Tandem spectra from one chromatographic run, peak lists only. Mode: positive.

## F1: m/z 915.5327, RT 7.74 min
very strong [> 70 %]: 721.5034 | medium [10–30 %]: 195.0347 253.0890 | weak [≤ 10 %]: 59.0631 184.0729 719.1983 855.5862 857.4805 857.6395 915.5374

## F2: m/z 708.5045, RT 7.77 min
very strong [> 70 %]: 663.4450 708.5109 | strong [30–70 %]: 607.3862 667.2372 | medium [10–30 %]: 439.2118 495.2553 551.3140 551.3393 | weak [≤ 10 %]: 299.1988 383.1598 651.2036 667.1978 667.2742

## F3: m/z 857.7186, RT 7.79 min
very strong [> 70 %]: 799.6603 | medium [10–30 %]: 184.0731 857.7085 | weak [≤ 10 %]: 195.0353 813.6755

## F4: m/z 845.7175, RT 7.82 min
very strong [> 70 %]: 787.6643 | medium [10–30 %]: 184.0736 845.7167 | weak [≤ 10 %]: 787.5881

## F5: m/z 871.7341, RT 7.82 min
very strong [> 70 %]: 813.6796 | medium [10–30 %]: 184.0734 871.7318

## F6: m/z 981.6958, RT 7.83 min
very strong [> 70 %]: 787.6648 | medium [10–30 %]: 184.0730 981.6909 | weak [≤ 10 %]: 787.5957

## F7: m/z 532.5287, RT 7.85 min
very strong [> 70 %]: 532.5284 | strong [30–70 %]: 151.0962 | medium [10–30 %]: 89.0609 | weak [≤ 10 %]: 133.0842 143.0190 195.0344 277.2197 319.2861 329.2104 333.2991 347.3157 435.3618 452.3832 497.3279 497.4478 502.3337 511.8285 515.3454 515.3715 515.4136 515.4947 530.8271

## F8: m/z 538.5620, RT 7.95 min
very strong [> 70 %]: 538.5645 | medium [10–30 %]: 59.0634 521.4959 | weak [≤ 10 %]: 101.0643 116.9687 180.1752 195.0406 254.2861 282.2824 283.0429 295.3219 344.3278 434.7494 480.5145 497.2856 505.1166 520.4856 521.5261

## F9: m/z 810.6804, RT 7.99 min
very strong [> 70 %]: 792.6672 | strong [30–70 %]: 184.0731 630.6136 751.5743 | medium [10–30 %]: 264.2672 612.6025 627.5861 | weak [≤ 10 %]: 252.2672 282.2780 600.6036 626.5829 648.6246

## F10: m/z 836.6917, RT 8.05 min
very strong [> 70 %]: 777.5929 | strong [30–70 %]: 653.5986 | weak [≤ 10 %]: 184.0740 652.5956 776.5856

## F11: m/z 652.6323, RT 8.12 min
very strong [> 70 %]: 652.6303 | medium [10–30 %]: 617.5460 634.6047 | weak [≤ 10 %]: 59.0631 59.0722 67.0573 71.0841 195.0346 236.2357 337.2729 355.2835 355.3135 379.2762 381.3045 407.3053 407.3290 435.3332 435.3597 476.9536 547.4508 547.4658 576.5821

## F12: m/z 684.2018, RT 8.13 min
very strong [> 70 %]: 684.1986 | strong [30–70 %]: 429.0877 | medium [10–30 %]: 341.0180 355.0695 | weak [≤ 10 %]: 73.0486 147.0654 149.0449 207.0318 221.0843 225.0433 266.9985 281.0509 295.1027 299.0618 324.9856 359.0273 400.9830 415.0359 445.1178 475.0018 489.0543 651.1411

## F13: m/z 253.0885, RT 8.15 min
very strong [> 70 %]: 195.0371 | strong [30–70 %]: 59.0635 116.9686 | weak [≤ 10 %]: 88.9396 114.9539 134.9795 152.9916 236.1718

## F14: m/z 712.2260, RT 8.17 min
very strong [> 70 %]: 712.2271 | medium [10–30 %]: 439.3315 565.5174 | weak [≤ 10 %]: 59.0620 426.2852

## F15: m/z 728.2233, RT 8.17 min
very strong [> 70 %]: 728.2270 | medium [10–30 %]: 59.0636 | weak [≤ 10 %]: 710.6346

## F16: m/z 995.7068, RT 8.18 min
very strong [> 70 %]: 801.6779 | medium [10–30 %]: 184.0725 995.7048

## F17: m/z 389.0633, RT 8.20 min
very strong [> 70 %]: 195.0356 | medium [10–30 %]: 116.9682 371.0529 | weak [≤ 10 %]: 134.9789 152.9880 329.0085 389.0628

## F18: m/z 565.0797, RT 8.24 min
very strong [> 70 %]: 371.0542 | medium [10–30 %]: 195.0358 329.0087 565.0809 | weak [≤ 10 %]: 116.9695 268.9531 310.9944 353.0447 444.9898

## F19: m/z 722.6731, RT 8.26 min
very strong [> 70 %]: 722.6750 | medium [10–30 %]: 59.0632 534.5290 552.5276 581.5394 687.4785 705.4747 | weak [≤ 10 %]: 60.0668 113.0957 264.2663 282.2661 282.2900 326.2301 423.3142 451.3372 534.5068 581.5006 581.5576 607.5508 607.5869 646.6110 705.6235

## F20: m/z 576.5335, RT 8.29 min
very strong [> 70 %]: 576.5320 | weak [≤ 10 %]: 133.0797 133.0927 195.0335 479.4073 496.4117 559.3651

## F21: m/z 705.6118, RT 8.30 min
very strong [> 70 %]: 705.6090 | medium [10–30 %]: 59.0632 184.0723 408.3191 | weak [≤ 10 %]: 185.0774 186.0824 195.0392 407.3039 407.3239 600.5048 626.9762 642.6172

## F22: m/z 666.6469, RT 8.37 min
very strong [> 70 %]: 666.6421 | medium [10–30 %]: 311.2924 631.5624 | weak [≤ 10 %]: 59.0618 262.2477 264.2628 282.2766 300.2857 311.3161 337.2722 369.3305 369.3378 369.3532 590.5988 608.5986 630.5964 631.5269 631.6047 648.5939 648.6255 649.3221 649.5657

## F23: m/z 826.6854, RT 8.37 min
very strong [> 70 %]: 815.6949 | strong [30–70 %]: 184.0733 | medium [10–30 %]: 654.6175 778.6049 | weak [≤ 10 %]: 767.5997 768.5855 779.6005 816.7006

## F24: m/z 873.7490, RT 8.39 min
very strong [> 70 %]: 815.6985 | medium [10–30 %]: 184.0733 873.7515

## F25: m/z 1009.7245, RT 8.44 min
very strong [> 70 %]: 815.6983 | medium [10–30 %]: 184.0729 1009.7230

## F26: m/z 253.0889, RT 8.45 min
very strong [> 70 %]: 195.0369 | strong [30–70 %]: 59.0636 116.9685 | weak [≤ 10 %]: 88.9385 114.9522 134.9786 152.9890

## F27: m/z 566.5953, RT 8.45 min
very strong [> 70 %]: 566.6003 | strong [30–70 %]: 59.0638 549.5430 | medium [10–30 %]: 372.0554 | weak [≤ 10 %]: 57.0719 195.0356 267.2644 282.2996 295.3048 311.3107 313.3098 330.0213 476.3193 549.4073

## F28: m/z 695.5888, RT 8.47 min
very strong [> 70 %]: 580.5370 695.5904 | strong [30–70 %]: 654.3242 | medium [10–30 %]: 59.0629 | weak [≤ 10 %]: 95.0870 408.2570 616.6053 632.6189 653.2899 654.3575

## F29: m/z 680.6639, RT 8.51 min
very strong [> 70 %]: 680.6645 | medium [10–30 %]: 59.0632 663.4521 | weak [≤ 10 %]: 264.2679 381.2987 383.3152 409.3300 495.2649 551.3270 604.6009 607.3892 622.6092 662.6432

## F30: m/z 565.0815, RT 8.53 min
very strong [> 70 %]: 371.0532 | medium [10–30 %]: 195.0353 329.0046 | weak [≤ 10 %]: 116.9698 210.9059 268.9495 310.9925 353.0580 444.9841 565.0873

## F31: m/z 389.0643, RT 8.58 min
very strong [> 70 %]: 195.0358 | medium [10–30 %]: 116.9678 371.0526 | weak [≤ 10 %]: 134.9781 152.9895 328.9982 389.0623

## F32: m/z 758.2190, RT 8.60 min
very strong [> 70 %]: 758.2188 | medium [10–30 %]: 281.0514 341.0181 429.0885 503.1071 | weak [≤ 10 %]: 147.0654 149.0449 184.0733 207.0318 221.0844 225.0417 266.9996 295.1028 299.0618 326.9660 355.0699 359.0283 369.1224 415.0358 475.0014 741.1924 755.7838

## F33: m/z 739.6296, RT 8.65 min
very strong [> 70 %]: 739.6265 | medium [10–30 %]: 578.6575 | weak [≤ 10 %]: 59.0629 149.1318 282.2748 369.3553 370.3507 545.5142 556.5110 578.5188 636.6320 679.4990 680.5115 686.4622 704.4543 704.4765 722.3967 722.4902 722.5123 722.6165 722.6736 737.2586

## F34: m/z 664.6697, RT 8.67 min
very strong [> 70 %]: 664.6637 | strong [30–70 %]: 646.6336 | medium [10–30 %]: 59.0628 | weak [≤ 10 %]: 266.2809 268.2848 278.2816 279.2846 280.2896 296.2869 495.2590 552.3373 606.6053 608.3967 628.6190 628.6463 629.5298 629.5557 647.3820 647.5353 647.5693 647.6612 662.5391

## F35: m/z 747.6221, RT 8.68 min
very strong [> 70 %]: 747.6206 | strong [30–70 %]: 630.6118 | medium [10–30 %]: 262.2549 612.5875 648.6071 | weak [≤ 10 %]: 59.0639 184.0727 185.0771 264.2739 291.1212 403.2419 459.2957 630.6498 648.6312 648.6538

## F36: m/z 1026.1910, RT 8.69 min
very strong [> 70 %]: 1026.1941 | strong [30–70 %]: 905.0579 993.1342 | medium [10–30 %]: 816.9817 | weak [≤ 10 %]: 221.0836 281.0493 355.0650 400.9886 415.0349 460.9624 534.9650 608.9858 682.9900 688.6105 688.6359 728.9091 728.9351 742.9733 831.0236 831.0554 1009.1154 1009.1542

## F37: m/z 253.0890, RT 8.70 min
very strong [> 70 %]: 195.0369 | strong [30–70 %]: 59.0633 116.9681 | weak [≤ 10 %]: 88.9368 114.9526 134.9777 152.9893 253.0913

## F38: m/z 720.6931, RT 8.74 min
very strong [> 70 %]: 720.6946 | medium [10–30 %]: 579.5311 | weak [≤ 10 %]: 59.0630 184.0709 253.2495 317.2114 369.3486 579.5787 605.5604 644.6277 644.6552 667.4584 703.4879 718.2042 718.3857

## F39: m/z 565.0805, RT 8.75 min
very strong [> 70 %]: 371.0525 | medium [10–30 %]: 195.0359 329.0061 565.0841 | weak [≤ 10 %]: 116.9690 134.9806 159.0089 268.9496 294.9991 311.0016

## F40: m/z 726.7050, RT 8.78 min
very strong [> 70 %]: 726.7050 | strong [30–70 %]: 668.6045 | medium [10–30 %]: 59.0633 557.5201 668.6234 685.4210 | weak [≤ 10 %]: 165.0886 369.3495 389.3052 439.3504 439.3666 453.3551 495.4336 611.5411 667.4887 668.6743 691.5802 691.6412 709.4083 709.5530 709.6190 709.6428

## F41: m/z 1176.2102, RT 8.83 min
very strong [> 70 %]: 1053.0995 1069.1263 1176.2065 | strong [30–70 %]: 965.0246 | medium [10–30 %]: 876.9571 1159.1820 | weak [≤ 10 %]: 221.0875 281.0501 534.9671 594.9384 668.9529 683.0078 728.9311 742.9694 757.0223 788.8800 802.9367 831.0451 891.0068 1039.0320 1127.1129 1141.1710

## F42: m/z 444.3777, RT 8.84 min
very strong [> 70 %]: 444.3790 | strong [30–70 %]: 59.0623 315.1845 427.3158 | medium [10–30 %]: 185.1140 250.1774 384.2262 427.2905 | weak [≤ 10 %]: 147.0829 233.1878 238.1134 250.2040 299.1569 339.0025 347.3225 384.0048 384.1942 386.2052 409.2604 426.1655 427.3623 427.3910

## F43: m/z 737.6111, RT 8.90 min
very strong [> 70 %]: 620.6255 638.6411 702.5626 | strong [30–70 %]: 59.0631 432.2786 608.3901 632.6276 | medium [10–30 %]: 179.0000 369.3457 431.2820 450.2758 579.5331 650.6445 684.5849 696.3552 720.5114 720.5502 720.5844 | weak [≤ 10 %]: 180.0036 264.2634 677.4850 720.6451

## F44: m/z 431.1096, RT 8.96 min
very strong [> 70 %]: 237.0821 | strong [30–70 %]: 195.0359 | medium [10–30 %]: 116.9676 | weak [≤ 10 %]: 134.9779 152.9910 310.9804 371.0794

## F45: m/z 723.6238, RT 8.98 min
very strong [> 70 %]: 706.4958 723.6168 | medium [10–30 %]: 59.0631 632.6549 | weak [≤ 10 %]: 264.2707 325.2881 328.0724 335.2161 411.0423 478.3217 580.3558 580.3802 608.5544 632.6163 632.6306 650.6434 663.5107 665.5280 670.4560 682.3411 705.5121

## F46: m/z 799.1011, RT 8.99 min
very strong [> 70 %]: 411.0461 | strong [30–70 %]: 217.0176 | medium [10–30 %]: 605.0747 | weak [≤ 10 %]: 59.0628 130.1239 184.0730 393.0385 509.4628 587.0524 605.0352 633.6451 651.6367 694.6037 781.1017

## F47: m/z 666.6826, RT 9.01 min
very strong [> 70 %]: 666.6783 | medium [10–30 %]: 59.0633 369.3516 | weak [≤ 10 %]: 161.1283 195.0334 264.2656 266.2683 278.2842 280.3020 311.2824 311.2976 575.4963 608.6360 618.6370 621.3052 631.5499 631.5712 648.6098 648.6338 648.6474 648.6698 649.5950

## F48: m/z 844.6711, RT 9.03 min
very strong [> 70 %]: 844.6680 | strong [30–70 %]: 195.0358 | medium [10–30 %]: 786.5945 | weak [≤ 10 %]: 116.9670 134.9772 184.0738 185.0729 632.6321 650.6394 672.6317 841.9548

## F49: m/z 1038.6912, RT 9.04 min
very strong [> 70 %]: 389.0663 | strong [30–70 %]: 195.0366 371.0573 1038.6952 | medium [10–30 %]: 184.0715 310.3036 311.3166 844.6686 844.6893 844.7280 985.7559 1021.7971 | weak [≤ 10 %]: 577.5134 613.5461 614.5452 656.6265 756.5618 843.6901 844.7624 1003.7663 1021.8358 1021.8595

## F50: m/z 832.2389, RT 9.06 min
very strong [> 70 %]: 832.2366 | strong [30–70 %]: 355.0701 | medium [10–30 %]: 281.0513 | weak [≤ 10 %]: 147.0659 149.0448 207.0320 221.0845 266.9991 295.1025 299.0614 326.9654 341.0177 359.0277 369.1220 400.9836 415.0363 429.0880 489.0536 503.1064 577.1228 815.2097 829.5688

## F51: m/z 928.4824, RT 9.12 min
very strong [> 70 %]: 928.4759 | medium [10–30 %]: 901.4731 | weak [≤ 10 %]: 59.0636 184.0746 579.2602 601.5443 734.5628 734.5967 831.5187 843.4169 861.4092 863.5683 868.5536 869.6313 869.6533 870.4495 870.6617 870.7041 871.4427 884.5888 901.4463 925.7199

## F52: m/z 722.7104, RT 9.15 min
very strong [> 70 %]: 722.7109 | medium [10–30 %]: 59.0630 | weak [≤ 10 %]: 369.3490 423.3474 425.3608 449.3611 451.3766 477.3867 507.4371 547.4669 549.4886 575.5046 646.6470 664.6664 671.5746 686.6649 687.4851 704.6868 705.4957

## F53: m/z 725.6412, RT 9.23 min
very strong [> 70 %]: 725.6390 | medium [10–30 %]: 59.0623 | weak [≤ 10 %]: 195.0371 542.4727 542.4925 628.4933 666.4738 667.2203 707.3986 707.5488 707.7216 708.6037 708.6302

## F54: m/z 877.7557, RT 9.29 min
very strong [> 70 %]: 877.7587 | medium [10–30 %]: 683.6312 | weak [≤ 10 %]: 59.0629 184.0746 195.0489 217.0145 218.0215 561.4907 576.4993 577.5090 577.5425 578.5178 604.5161 604.5369 640.6327 682.6118 682.6376 683.6688 800.5309 817.5616 842.7052 874.9261

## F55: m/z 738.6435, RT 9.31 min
very strong [> 70 %]: 738.6499 | medium [10–30 %]: 439.3694 465.3826 577.5051 | weak [≤ 10 %]: 438.3735 439.3853 440.3798 441.3843 464.3854 466.3958 492.4105 493.4064 519.4362 520.4319 521.4412 522.4481 549.4869 551.4840 576.5057 605.5527 680.6041 721.4977

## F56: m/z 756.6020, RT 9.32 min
very strong [> 70 %]: 756.6038 | strong [30–70 %]: 696.5867 | medium [10–30 %]: 337.2406 | weak [≤ 10 %]: 184.0735 355.2512 360.3523 397.2846 398.3102 416.3227 434.3196 640.6245 714.6033 739.5900 754.1791

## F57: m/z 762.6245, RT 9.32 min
very strong [> 70 %]: 680.6196 | strong [30–70 %]: 465.3924 | medium [10–30 %]: 491.4090 519.4362 545.4583 573.4865 601.5137 | weak [≤ 10 %]: 123.1160 184.0739 343.2505 463.3815 467.4269 493.4296 517.4420 521.4711 547.4627 547.4849 575.5062 579.5270 678.4668 702.6046 745.6362

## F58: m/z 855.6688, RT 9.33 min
very strong [> 70 %]: 195.0369 | strong [30–70 %]: 196.0397 | medium [10–30 %]: 184.0716 197.0414 599.5000 795.5650 | weak [≤ 10 %]: 116.9679 261.2310 543.4672 577.5238 582.4919 623.5197 625.5163 626.4890 626.5186 640.6390 661.5303 681.6043 681.6346 692.6682 837.7134 838.6652

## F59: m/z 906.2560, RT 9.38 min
very strong [> 70 %]: 906.2552 | strong [30–70 %]: 429.0885 | medium [10–30 %]: 355.0700 | weak [≤ 10 %]: 147.0655 207.0321 221.0844 225.0428 266.9986 281.0511 295.1032 299.0614 341.0178 359.0280 369.1217 400.9845 415.0363 489.0543 503.1053 577.1251 651.1434 889.2289 903.3439

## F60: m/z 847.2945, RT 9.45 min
very strong [> 70 %]: 847.2918 | medium [10–30 %]: 221.0841 295.1024 | weak [≤ 10 %]: 184.0740 207.0334 222.0886 239.0926 281.0505 296.1025 369.1244 370.1193 411.0509 419.3205 443.1436 680.6398 783.7084 788.6150 789.5967 789.6305 789.6619 830.2656 830.6003

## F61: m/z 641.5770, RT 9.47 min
very strong [> 70 %]: 369.3507 | strong [30–70 %]: 371.0606 | medium [10–30 %]: 195.0340 389.0714 | weak [≤ 10 %]: 59.0639 109.1023 116.9612 165.1627 175.1458 195.0507 222.7915 222.8968 227.1741 253.0878 255.2302 273.2677 281.2872 309.2832 370.3499 389.0528 389.0965 624.6190

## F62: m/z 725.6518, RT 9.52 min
very strong [> 70 %]: 725.6516 | medium [10–30 %]: 59.0637 524.4772 707.7090 | weak [≤ 10 %]: 195.0402 239.2355 326.3120 329.3199 440.4161 452.4001 496.4344 542.4991 552.5063 564.5134 662.6624 666.4739 690.6615

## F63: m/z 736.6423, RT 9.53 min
very strong [> 70 %]: 736.6325 | strong [30–70 %]: 577.5109 | medium [10–30 %]: 463.3688 463.3841 523.4634 551.5035 701.5532 701.5798 701.6371 | weak [≤ 10 %]: 179.0020 339.3017 431.2857 437.3609 437.3899 449.2970 611.2549 719.5125 719.5367 719.5666 719.5939 719.6267 719.6582

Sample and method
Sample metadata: method: positive mode; run type: pooled QC
Title: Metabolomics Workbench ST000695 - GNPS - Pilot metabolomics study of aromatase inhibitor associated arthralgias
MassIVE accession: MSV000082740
